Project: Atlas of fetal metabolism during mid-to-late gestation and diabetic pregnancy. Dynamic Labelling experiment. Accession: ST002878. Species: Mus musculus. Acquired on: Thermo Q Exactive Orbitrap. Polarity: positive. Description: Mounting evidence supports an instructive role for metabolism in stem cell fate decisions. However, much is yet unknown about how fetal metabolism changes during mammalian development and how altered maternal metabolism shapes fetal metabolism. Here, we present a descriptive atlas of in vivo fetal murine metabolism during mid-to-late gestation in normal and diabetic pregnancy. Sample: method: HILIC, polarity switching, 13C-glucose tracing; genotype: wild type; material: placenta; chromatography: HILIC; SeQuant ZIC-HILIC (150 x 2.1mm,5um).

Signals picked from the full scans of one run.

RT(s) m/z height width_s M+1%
409 244.970 3.5e4 16 -
409 131.047 3.3e4 16 -
409 187.039 3.0e4 16 -
409 686.096 2.9e4 16 -
409 524.056 2.6e4 16 -
409 428.035 2.5e4 13 -
409 167.021 2.5e4 16 -
409 187.030 2.1e4 22 -
409 262.941 2.0e4 9 -
409 152.093 1.6e4 13 -
409 724.051 1.4e4 13 -
409 338.181 1.3e4 16 -
409 228.195 1.2e4 29 -
409 74.097 1.1e4 36 -
409 80.954 8.7e3 29 -
409 391.161 8.6e3 29 -
409 213.123 6.2e3 26 -
409 119.085 6.1e3 26 -
412 348.088 6.5e4 13 -
412 386.044 5.0e4 9 -
412 542.067 5.0e4 16 -
412 214.098 4.2e4 42 -
412 212.084 4.0e4 29 -
412 219.133 2.6e4 19 -
412 186.123 1.9e4 36 -
412 252.143 1.9e4 19 -
412 400.243 1.6e4 36 -
412 99.056 1.1e4 32 -
412 476.743 1.0e4 22 -
412 422.175 9.9e3 29 -
412 195.087 8.9e3 29 -
412 219.174 8.6e3 29 -
415 247.139 6.1e4 13 -
415 234.839 5.6e4 53 -
415 354.779 4.8e4 63 -
415 219.026 4.6e4 22 -
415 92.017 3.8e4 19 -
415 174.087 3.7e4 19 22
415 212.105 3.3e4 32 -
415 150.065 3.3e4 12 -
415 414.742 2.8e4 50 -
415 372.751 2.3e4 44 -
415 376.786 2.1e4 56 -
415 461.137 1.7e4 22 -
415 98.926 1.3e4 35 -
415 416.740 1.1e4 22 -
415 284.837 8.1e3 29 -
418 308.089 5.6e4 31 -
418 276.831 5.6e4 50 -
418 300.811 4.1e4 63 -
418 218.865 2.6e4 67 -
418 225.046 1.8e4 19 -
418 436.724 1.7e4 70 -
418 356.777 1.6e4 63 -
418 576.699 1.2e4 22 -
421 473.118 6.3e4 25 -
421 86.096 4.4e4 19 -
421 178.879 3.1e4 38 -
421 361.086 2.6e4 19 -
421 278.829 1.7e4 50 -
424 103.058 5.8e4 9 -
424 104.062 4.8e4 9 -
424 262.102 4.7e4 12 -
424 98.983 4.1e4 16 -
424 283.109 4.0e4 12 -
424 301.919 3.6e4 12 -
424 940.982 3.6e4 31 -
424 299.075 3.4e4 16 -
424 71.073 3.1e4 19 -
424 98.982 2.2e4 22 -
424 86.096 1.9e4 42 -
428 177.878 5.6e4 60 -
428 433.977 2.8e4 12 -
428 941.082 2.8e4 34 -
428 71.072 2.5e4 16 -
428 74.016 1.9e4 16 -
428 452.697 1.8e4 50 -
431 72.056 6.0e4 16 -
431 87.079 5.1e4 19 -
431 87.056 4.2e4 22 -
431 487.197 3.8e4 13 -
431 268.877 2.4e4 28 -
431 398.769 1.9e4 63 -
431 219.917 1.5e4 22 -
431 113.109 1.3e4 60 -
434 497.139 6.4e4 16 -
434 402.018 6.3e4 12 -
434 370.753 6.0e4 41 -
434 291.974 5.7e4 25 -
434 164.988 5.2e4 19 -
434 231.093 4.9e4 19 -
434 83.061 3.5e4 70 -
434 284.889 2.8e4 16 -
434 206.129 2.7e4 12 -
434 156.042 2.7e4 63 -
434 269.048 2.5e4 22 -
434 229.087 2.4e4 15 -
434 225.123 2.4e4 28 -
437 224.061 5.1e4 19 -
440 189.123 4.6e4 15 -
440 193.982 4.3e4 12 -
440 112.896 4.2e4 28 -
440 231.938 3.7e4 9 -
440 351.068 3.4e4 37 -
440 303.878 3.1e4 9 -
440 252.063 2.7e4 9 -
440 74.024 2.7e4 9 -
440 245.113 2.6e4 19 -
440 211.954 1.9e4 15 -
440 181.961 1.8e4 12 -
440 98.060 1.1e4 66 -
443 200.911 4.2e4 25 -
443 86.097 3.7e4 78 -
443 244.010 3.1e4 32 -
443 103.059 2.6e4 12 -
443 227.113 2.1e4 12 -
443 261.982 1.9e4 16 -
443 114.893 1.3e4 16 -
443 212.851 1.3e4 12 -
443 140.917 1.2e4 35 -
443 161.905 1.2e4 29 -
443 274.068 1.1e4 19 -
443 80.954 1.0e4 35 -
446 184.084 5.4e4 25 -
446 158.045 5.2e4 12 -
446 198.052 4.3e4 22 -
446 184.058 2.8e4 22 -
446 433.115 2.6e4 19 -
446 395.160 2.4e4 22 -
446 238.044 2.4e4 15 -
446 412.111 2.4e4 16 -
446 276.000 2.4e4 15 -
446 157.080 2.1e4 28 -
446 246.180 1.9e4 12 -
446 250.063 1.7e4 53 -
446 98.097 1.3e4 141 -
446 260.857 1.1e4 25 -
446 200.920 1.1e4 22 -
446 422.175 1.0e4 46 -
446 345.104 9.5e3 16 -
446 202.910 9.3e3 16 -
446 140.107 6.4e3 19 -
449 313.008 4.2e4 13 -
449 113.000 4.0e4 16 -
449 212.103 2.5e4 22 -
449 350.963 2.4e4 13 -
449 112.116 2.3e4 209 -
449 384.114 2.1e4 10 -
449 245.978 1.9e4 29 -
449 184.087 1.9e4 22 -
449 176.884 1.8e4 19 -
449 128.082 1.3e4 16 -
449 277.094 1.1e4 93 -
449 288.006 1.1e4 32 -
449 425.043 1.0e4 25 -
449 397.896 9.4e3 25 -
449 372.140 8.8e3 19 -
449 297.034 8.1e3 22 -
449 519.833 7.2e3 16 -
449 158.165 6.6e3 202 -
449 536.680 5.1e3 22 -
449 235.169 4.9e3 22 -
452 185.070 6.2e4 25 -
452 367.138 1.7e4 22 -
452 299.977 1.4e4 25 -
452 184.937 9.2e3 22 -
452 498.724 8.3e3 29 -
452 80.050 7.9e3 135 -
452 412.051 5.5e3 13 -
452 143.154 4.8e3 25 -
452 179.126 4.7e3 19 -
456 262.050 5.6e4 29 -
456 106.086 2.7e4 29 -
456 335.063 1.9e4 26 -
456 100.022 1.0e4 26 -
459 336.139 5.2e4 22 -
459 374.095 1.9e4 19 -
459 161.128 1.2e4 13 -
459 184.054 8.7e3 19 -
459 381.922 7.5e3 29 -
459 190.182 5.4e3 16 -
459 283.174 4.9e3 33 -
462 276.118 6.3e4 23 18
462 118.059 5.8e4 20 -
462 101.060 3.5e4 16 -
462 112.108 2.0e4 111 -
462 205.081 1.9e4 23 -
462 238.091 1.7e4 19 -
462 248.932 1.5e4 10 -
462 195.002 1.4e4 13 -
462 140.011 1.4e4 23 -
462 176.031 1.1e4 20 -
462 276.047 9.2e3 22 -
462 164.091 9.0e3 16 -
462 133.097 6.1e3 13 -
462 130.123 5.3e3 47 -
462 111.092 3.5e3 19 -
465 113.071 4.3e4 19 13
465 115.087 1.4e4 19 -
465 114.055 1.3e4 40 -
465 232.958 9.0e3 20 -
465 476.716 6.8e3 16 -
465 155.070 5.9e3 46 -
465 320.073 4.7e3 13 -
469 527.069 4.8e4 17 14
469 282.839 4.2e4 97 -
469 205.999 3.8e4 13 -
469 175.108 3.5e4 20 -
469 560.077 3.3e4 20 -
469 338.805 2.1e4 45 -
469 116.144 1.9e4 17 -
469 191.066 1.4e4 20 -
469 190.025 1.3e4 13 -
469 361.182 1.3e4 13 -
469 420.750 1.3e4 29 -
469 308.063 1.1e4 17 -
469 198.084 9.9e3 16 -
469 170.039 9.8e3 13 -
469 114.119 8.8e3 195 -
469 431.071 7.5e3 13 -
469 482.750 4.8e3 13 -
469 144.930 4.4e3 17 -
469 422.748 4.0e3 13 -
472 203.113 4.0e4 17 -
472 511.095 2.4e4 17 -
472 118.056 2.3e4 10 -
472 264.039 2.2e4 17 -
472 200.893 1.8e4 52 -
472 378.070 1.4e4 17 -
472 282.117 1.3e4 17 -
472 245.060 1.3e4 17 -
472 565.024 1.1e4 13 -
472 360.060 1.0e4 17 -
472 549.051 8.8e3 17 -
472 284.837 8.7e3 42 -
472 141.066 4.7e3 27 -
475 119.058 6.0e4 17 -
475 329.148 5.3e4 17 -
475 76.040 4.5e4 17 -
475 97.029 3.7e4 24 -
475 278.124 2.5e4 24 -
475 100.051 1.9e4 14 -
475 362.998 1.7e4 14 -
475 322.831 1.6e4 24 -
475 347.024 1.3e4 17 -
475 134.081 1.2e4 20 -
475 213.015 1.0e4 31 -
475 218.149 8.8e3 14 -
475 124.039 7.2e3 185 -
479 249.998 3.6e4 17 -
479 216.014 3.2e4 21 -
479 118.065 3.0e4 20 -
479 231.988 2.9e4 14 -
479 457.167 2.6e4 21 -
479 266.865 2.4e4 24 -
479 152.022 2.0e4 17 -
479 189.098 2.0e4 14 -
479 253.970 1.6e4 14 -
479 146.925 1.5e4 52 -
479 284.052 1.3e4 17 -
479 404.776 9.9e3 20 -
479 194.032 9.7e3 17 -
479 235.092 9.2e3 17 -
479 546.201 8.3e3 44 -
479 257.041 6.6e3 17 -
482 630.069 6.3e4 21 24
482 405.008 3.2e4 21 -
482 229.087 2.6e4 17 -
482 668.024 2.5e4 14 -
482 611.097 2.1e4 17 38
482 239.031 1.8e4 21 -
482 614.107 1.6e4 17 -
482 246.156 1.6e4 17 -
482 210.107 1.5e4 17 -
482 123.044 1.3e4 14 -
482 690.006 1.2e4 14 -
482 306.857 8.6e3 17 -
482 184.919 8.1e3 27 -
482 250.891 7.8e3 21 -
482 613.104 7.8e3 14 -
482 246.079 6.2e3 21 -
482 245.149 5.3e3 47 -
482 572.066 4.5e3 17 -
482 182.948 3.9e3 20 -
486 615.153 5.5e4 21 26
486 461.137 3.3e4 37 -
486 144.065 3.0e4 24 -
486 168.065 2.0e4 21 -
486 255.893 1.8e4 14 -
486 156.885 1.7e4 24 -
486 652.050 1.1e4 17 -
486 254.044 1.0e4 27 -
486 345.883 1.0e4 14 -
486 637.134 9.7e3 14 -
486 187.079 8.3e3 17 -
486 207.097 6.8e3 17 -
486 111.044 6.3e3 138 -
486 463.133 5.6e3 24 -
486 85.029 4.5e3 21 -
489 223.945 6.2e4 20 -
489 217.938 5.2e4 20 -
489 239.919 4.8e4 21 -
489 212.105 3.8e4 76 -
489 164.074 3.4e4 14 -
489 360.149 3.3e4 28 -
489 268.051 2.7e4 24 -
489 279.912 2.1e4 14 -
489 140.911 2.1e4 24 -
489 172.071 2.0e4 17 -
489 584.157 1.9e4 27 -
489 325.112 1.8e4 28 -
489 250.064 1.6e4 24 -
489 182.057 1.5e4 14 -
489 221.076 8.4e3 14 -
489 163.060 8.0e3 28 -
489 262.102 7.7e3 28 -
489 351.130 6.4e3 56 -
489 135.117 4.2e3 21 -
489 284.294 4.1e3 61 -
492 465.991 4.3e4 20 -
492 144.982 4.0e4 269 -
492 213.094 3.2e4 106 -
492 365.104 2.1e4 20 -
492 749.105 2.0e4 14 -
492 263.938 2.0e4 20 -
492 380.938 1.7e4 17 -
492 487.973 1.5e4 17 -
492 386.946 1.3e4 14 -
492 247.964 1.1e4 20 -
492 771.087 1.0e4 17 -
492 276.166 9.5e3 20 -
492 231.026 8.2e3 13 -
492 140.070 4.2e3 91 -
492 101.071 4.2e3 34 -
496 130.159 5.5e4 30 -
496 569.054 4.5e4 17 -
496 207.972 3.9e4 24 -
496 298.096 3.6e4 24 -
496 342.982 3.6e4 20 -
496 364.964 3.4e4 20 -
496 732.293 2.3e4 27 68
496 261.047 1.6e4 14 -
496 591.036 1.6e4 14 -
496 799.137 1.6e4 23 -
496 321.000 1.5e4 17 -
496 181.980 1.3e4 20 -
496 146.165 1.2e4 915 -
496 568.183 1.2e4 20 -
496 878.648 1.1e4 13 -
496 402.153 1.1e4 14 -
496 471.999 1.0e4 20 -
496 610.230 1.0e4 17 -
496 613.018 9.4e3 14 -
496 878.548 9.2e3 14 -
496 527.964 7.5e3 14 -
496 484.000 6.9e3 13 -
496 264.089 6.2e3 20 -
496 140.107 5.8e3 243 -
499 212.105 5.4e4 44 -
499 335.073 4.2e4 20 -
499 205.035 3.3e4 17 -
499 348.990 3.2e4 20 -
499 353.113 3.0e4 17 -
499 148.071 3.0e4 14 -
499 161.992 2.8e4 24 -
499 468.027 2.4e4 14 -
499 732.374 2.3e4 17 -
499 798.955 2.3e4 23 -
499 446.045 2.1e4 14 -
499 799.229 1.8e4 20 -
499 142.032 1.5e4 17 -
499 230.186 1.4e4 17 -
499 393.118 1.4e4 30 -
499 268.102 1.3e4 20 -
499 223.074 1.3e4 17 -
499 799.319 1.3e4 20 -
499 798.681 1.2e4 13 -
499 431.045 1.2e4 13 -
499 878.850 1.2e4 30 -
499 878.750 1.1e4 17 -
499 212.077 1.0e4 27 -
499 490.009 9.8e3 13 -
499 732.209 8.9e3 23 178
499 139.123 8.3e3 219 -
499 976.166 7.5e3 23 -
499 203.962 7.3e3 24 -
499 976.054 7.3e3 27 -
499 96.089 7.3e3 157 -
499 256.263 6.9e3 405 -
499 743.046 6.9e3 20 -
499 220.003 6.6e3 17 -
499 262.139 6.4e3 13 -
499 143.023 6.2e3 17 -
499 114.128 5.6e3 199 -
503 175.082 4.3e4 17 -
503 799.047 3.3e4 17 -
503 124.937 2.7e4 54 -
503 422.223 2.5e4 13 -
503 732.458 2.2e4 20 -
503 798.863 2.1e4 23 -
